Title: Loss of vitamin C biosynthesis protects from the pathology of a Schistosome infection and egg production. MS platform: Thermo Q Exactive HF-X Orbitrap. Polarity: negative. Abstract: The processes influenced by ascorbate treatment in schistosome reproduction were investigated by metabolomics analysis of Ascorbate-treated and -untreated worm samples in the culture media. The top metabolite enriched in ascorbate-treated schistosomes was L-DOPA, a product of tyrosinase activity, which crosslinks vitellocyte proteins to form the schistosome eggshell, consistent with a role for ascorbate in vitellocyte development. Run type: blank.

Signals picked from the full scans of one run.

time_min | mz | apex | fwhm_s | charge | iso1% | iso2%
2.00 | 339.215 | 2.8e5 | 17 | - | - | -
2.00 | 111.937 | 1.6e5 | 23 | - | - | -
2.00 | 135.974 | 1.6e5 | 36 | - | - | -
2.00 | 141.938 | 1.2e5 | 5 | - | - | -
2.02 | 98.025 | 4.0e5 | 23 | - | - | -
2.02 | 217.119 | 1.7e5 | 27 | - | - | -
2.02 | 353.343 | 1.5e5 | 39 | - | - | -
2.04 | 466.321 | 5.1e5 | 43 | - | - | -
2.04 | 354.053 | 4.4e5 | 33 | - | - | -
2.04 | 365.237 | 2.0e5 | 10 | - | - | -
2.04 | 283.277 | 2.0e5 | 19 | - | - | -
2.04 | 253.015 | 1.9e5 | 32 | - | - | -
2.04 | 421.155 | 1.8e5 | 22 | - | - | -
2.04 | 157.989 | 1.5e5 | 16 | - | - | -
2.04 | 463.283 | 1.4e5 | 17 | - | - | -
2.04 | 311.223 | 1.0e5 | 14 | - | - | -
2.05 | 413.267 | 9.9e5 | 33 | 1 | 29 | -
2.05 | 338.240 | 5.1e5 | 28 | - | - | -
2.05 | 237.092 | 4.1e5 | 22 | - | - | -
2.05 | 381.242 | 3.6e5 | 49 | - | - | -
2.05 | 213.038 | 3.0e5 | 46 | - | - | -
2.05 | 300.263 | 2.1e5 | 19 | - | - | -
2.05 | 389.177 | 1.7e5 | 16 | - | - | -
2.07 | 256.989 | 2.5e5 | 26 | - | - | -
2.07 | 257.212 | 1.9e5 | 29 | - | - | -
2.07 | 504.178 | 1.7e5 | 7 | - | - | -
2.07 | 137.967 | 1.1e5 | 9 | - | - | -
2.07 | 204.904 | 1.0e5 | 19 | - | - | -
2.09 | 255.308 | 1.2e6 | 17 | - | - | -
2.09 | 225.008 | 3.0e5 | 35 | - | - | -
2.09 | 132.923 | 1.5e5 | 13 | - | - | -
2.11 | 236.106 | 6.9e5 | 43 | - | - | -
2.11 | 156.001 | 6.5e5 | 51 | - | - | -
2.11 | 201.023 | 6.1e5 | 5 | - | - | -
2.11 | 213.150 | 6.0e5 | 40 | - | - | -
2.11 | 299.259 | 5.7e5 | 31 | - | - | -
2.11 | 341.196 | 3.4e5 | 18 | - | - | -
2.11 | 417.210 | 2.5e5 | 19 | - | - | -
2.11 | 199.007 | 2.4e5 | 8 | - | - | -
2.11 | 255.257 | 2.3e5 | 46 | - | - | -
2.11 | 132.038 | 2.0e5 | 35 | - | - | -
2.11 | 315.064 | 1.9e5 | 15 | - | - | -
2.11 | 269.140 | 1.8e5 | 6 | - | - | -
2.11 | 138.941 | 1.6e5 | 31 | - | - | -
2.11 | 354.214 | 1.5e5 | 40 | - | - | -
2.11 | 180.037 | 1.5e5 | 17 | - | - | -
2.11 | 110.025 | 1.4e5 | 15 | - | - | -
2.11 | 203.002 | 1.4e5 | 9 | - | - | -
2.11 | 294.083 | 1.4e5 | 14 | - | - | -
2.11 | 198.054 | 1.3e5 | 14 | - | - | -
2.11 | 337.185 | 1.3e5 | 17 | - | - | -
2.11 | 223.134 | 1.3e5 | 19 | - | - | -
2.11 | 199.061 | 1.2e5 | 6 | - | - | -
2.11 | 77.869 | 8.8e4 | 7 | - | - | -
2.11 | 134.866 | 8.6e4 | 9 | - | - | -
2.13 | 294.179 | 3.7e5 | 42 | - | - | -
2.13 | 380.256 | 3.1e5 | 50 | - | - | -
2.13 | 117.929 | 3.1e5 | 50 | - | - | -
2.13 | 94.963 | 2.5e5 | 18 | - | - | -
2.13 | 562.490 | 2.4e5 | 18 | - | - | -
2.13 | 72.009 | 2.0e5 | 17 | - | - | -
2.13 | 457.273 | 2.0e5 | 43 | - | - | -
2.13 | 409.405 | 1.9e5 | 57 | - | - | -
2.13 | 172.015 | 1.8e5 | 9 | - | - | -
2.13 | 151.076 | 1.6e5 | 9 | - | - | -
2.13 | 173.008 | 9.8e4 | 9 | - | - | -
2.15 | 220.147 | 3.0e5 | 37 | - | - | -
2.15 | 549.429 | 1.8e5 | 19 | - | - | -
2.15 | 309.054 | 1.8e5 | 18 | - | - | -
2.15 | 142.051 | 1.7e5 | 17 | - | - | -
2.15 | 154.966 | 1.7e5 | 23 | - | - | -
2.15 | 168.999 | 1.2e5 | 26 | - | - | -
2.15 | 94.030 | 9.2e4 | 11 | - | - | -
2.17 | 534.458 | 2.0e5 | 24 | - | - | -
2.19 | 114.913 | 1.0e5 | 9 | - | - | -
2.19 | 98.949 | 9.2e4 | 7 | - | - | -
2.21 | 283.257 | 5.9e5 | 14 | 1 | 20 | -
2.21 | 156.005 | 2.8e5 | 50 | - | - | -
2.21 | 435.252 | 2.8e5 | 23 | - | - | -
2.21 | 214.988 | 2.5e5 | 30 | - | - | -
2.21 | 256.241 | 2.3e5 | 10 | - | - | -
2.21 | 110.941 | 1.9e5 | 23 | - | - | -
2.21 | 255.249 | 1.7e5 | 21 | - | - | -
2.21 | 217.108 | 1.3e5 | 23 | - | - | -
2.21 | 199.061 | 1.1e5 | 11 | - | - | -
2.23 | 248.973 | 8.3e5 | 51 | - | - | -
2.23 | 441.299 | 5.1e5 | 48 | - | - | -
2.23 | 353.217 | 2.0e5 | 24 | - | - | -
2.23 | 409.257 | 2.0e5 | 43 | - | - | -
2.23 | 98.956 | 1.8e5 | 14 | - | - | -
2.23 | 313.079 | 1.5e5 | 18 | - | - | -
2.23 | 352.105 | 1.3e5 | 8 | - | - | -
2.23 | 467.324 | 1.2e5 | 18 | - | - | -
2.23 | 143.021 | 1.0e5 | 8 | - | - | -
2.23 | 265.181 | 9.8e4 | 14 | - | - | -
2.23 | 112.938 | 9.7e4 | 16 | - | - | -
2.23 | 235.134 | 9.3e4 | 10 | - | - | -
2.24 | 271.228 | 1.0e6 | 35 | 1 | 20 | -
2.24 | 340.204 | 9.7e5 | 58 | - | - | -
2.24 | 255.310 | 8.6e5 | 27 | 1 | 16 | -
2.24 | 113.024 | 7.3e5 | 35 | - | - | -
2.24 | 283.354 | 5.3e5 | 24 | - | - | -
2.24 | 494.352 | 3.4e5 | 34 | - | - | -
2.24 | 158.912 | 2.4e5 | 13 | - | - | -
2.24 | 211.059 | 1.9e5 | 32 | - | - | -
2.24 | 134.865 | 1.5e5 | 24 | - | - | -
2.24 | 141.938 | 1.4e5 | 11 | - | - | -
2.24 | 193.004 | 1.1e5 | 8 | - | - | -
2.26 | 293.176 | 1.7e6 | 43 | - | - | -
2.26 | 135.074 | 7.5e5 | 6 | - | - | -
2.26 | 85.004 | 6.3e5 | 55 | - | - | -
2.26 | 283.255 | 6.0e5 | 22 | - | - | -
2.26 | 135.042 | 4.6e5 | 27 | - | - | -
2.26 | 236.096 | 4.2e5 | 49 | - | - | -
2.26 | 170.997 | 2.3e5 | 9 | - | - | -
2.26 | 151.903 | 2.0e5 | 24 | - | - | -
2.26 | 134.047 | 1.9e5 | 60 | - | - | -
2.26 | 262.976 | 1.9e5 | 8 | - | - | -
2.26 | 589.518 | 1.7e5 | 42 | - | - | -
2.26 | 155.038 | 1.7e5 | 10 | - | - | -
2.26 | 180.989 | 1.3e5 | 24 | - | - | -
2.26 | 141.048 | 1.2e5 | 30 | - | - | -
2.26 | 208.098 | 1.1e5 | 8 | - | - | -
2.28 | 156.111 | 2.2e5 | 42 | - | - | -
2.28 | 249.150 | 1.9e5 | 35 | - | - | -
2.28 | 289.070 | 1.8e5 | 44 | - | - | -
2.28 | 442.302 | 1.8e5 | 33 | - | - | -
2.28 | 157.994 | 1.3e5 | 19 | - | - | -
2.28 | 131.037 | 1.2e5 | 15 | - | - | -
2.30 | 379.252 | 1.6e6 | 49 | - | - | -
2.30 | 179.093 | 1.4e5 | 24 | - | - | -
2.30 | 94.964 | 1.3e5 | 23 | - | - | -
2.30 | 327.191 | 9.7e4 | 13 | - | - | -
2.30 | 169.834 | 9.3e4 | 21 | - | - | -
2.32 | 94.995 | 2.3e5 | 64 | - | - | -
2.32 | 365.343 | 1.6e5 | 9 | - | - | -
2.32 | 154.966 | 1.4e5 | 24 | - | - | -
2.34 | 341.223 | 1.6e5 | 35 | - | - | -
2.34 | 138.944 | 1.1e5 | 10 | - | - | -
2.34 | 346.273 | 1.1e5 | 9 | - | - | -
2.36 | 255.158 | 8.6e5 | 29 | - | - | -
2.36 | 298.943 | 7.6e5 | 40 | - | - | -
2.36 | 283.176 | 5.4e5 | 23 | - | - | -
2.36 | 120.996 | 4.9e5 | 5 | - | - | -
2.36 | 407.278 | 1.2e5 | 7 | - | - | -
2.36 | 156.994 | 1.2e5 | 31 | - | - | -
2.36 | 272.098 | 1.1e5 | 13 | - | - | -
2.36 | 126.019 | 9.7e4 | 13 | - | - | -
2.36 | 437.289 | 9.4e4 | 11 | - | - | -
2.36 | 136.051 | 7.9e4 | 8 | - | - | -
2.38 | 120.035 | 8.1e5 | 89 | - | - | -
2.38 | 255.307 | 6.2e5 | 15 | - | - | -
2.38 | 345.282 | 4.5e5 | 52 | - | - | -
2.38 | 172.991 | 3.9e5 | 19 | - | - | -
2.38 | 283.351 | 3.6e5 | 22 | - | - | -
2.38 | 250.145 | 1.5e5 | 30 | - | - | -
2.38 | 460.331 | 1.1e5 | 6 | - | - | -
2.40 | 157.126 | 2.3e5 | 7 | - | - | -
2.40 | 199.061 | 1.5e5 | 7 | - | - | -
2.40 | 175.038 | 1.1e5 | 8 | - | - | -
2.40 | 255.218 | 1.0e5 | 11 | - | - | -
2.40 | 125.024 | 9.9e4 | 7 | - | - | -
2.40 | 255.207 | 9.8e4 | 8 | - | - | -
2.40 | 116.043 | 8.7e4 | 17 | - | - | -
2.42 | 151.903 | 3.3e5 | 13 | - | - | -
2.42 | 135.017 | 3.2e5 | 6 | - | - | -
2.42 | 79.957 | 2.9e5 | 15 | - | - | -
2.42 | 429.241 | 2.8e5 | 32 | - | - | -
2.44 | 265.148 | 8.0e5 | 52 | - | - | -
2.44 | 255.243 | 3.8e5 | 10 | - | - | -
2.44 | 227.023 | 2.6e5 | 46 | - | - | -
2.44 | 229.012 | 1.3e5 | 22 | - | - | -
2.44 | 213.113 | 1.2e5 | 14 | - | - | -
2.44 | 91.055 | 9.8e4 | 26 | - | - | -
2.44 | 207.963 | 9.2e4 | 10 | - | - | -
2.44 | 284.357 | 8.5e4 | 9 | - | - | -
2.45 | 283.257 | 4.4e5 | 6 | - | - | -
2.45 | 447.134 | 4.1e5 | 35 | - | - | -
2.45 | 160.911 | 2.5e5 | 30 | - | - | -
2.45 | 341.207 | 1.3e5 | 13 | - | - | -
2.45 | 183.103 | 1.2e5 | 8 | - | - | -
2.45 | 178.051 | 1.1e5 | 17 | - | - | -
2.45 | 297.047 | 9.9e4 | 6 | - | - | -
2.51 | 135.036 | 1.3e5 | 23 | - | - | -
2.53 | 84.991 | 2.0e5 | 39 | - | - | -
2.55 | 141.924 | 5.7e5 | 43 | - | - | -
2.55 | 218.986 | 2.7e5 | 23 | - | - | -
2.55 | 144.111 | 2.1e5 | 10 | - | - | -
2.55 | 285.075 | 1.7e5 | 18 | - | - | -
2.55 | 139.040 | 1.4e5 | 15 | - | - | -
2.55 | 401.234 | 1.3e5 | 8 | - | - | -
2.55 | 223.134 | 1.2e5 | 10 | - | - | -
2.55 | 344.286 | 1.2e5 | 11 | - | - | -
2.55 | 262.976 | 1.2e5 | 9 | - | - | -
2.55 | 167.024 | 1.0e5 | 8 | - | - | -
2.55 | 203.033 | 1.0e5 | 18 | - | - | -
2.55 | 405.262 | 1.0e5 | 6 | - | - | -
2.55 | 165.057 | 8.5e4 | 14 | - | - | -
2.57 | 313.165 | 2.9e5 | 39 | - | - | -
2.57 | 239.129 | 2.4e5 | 22 | - | - | -
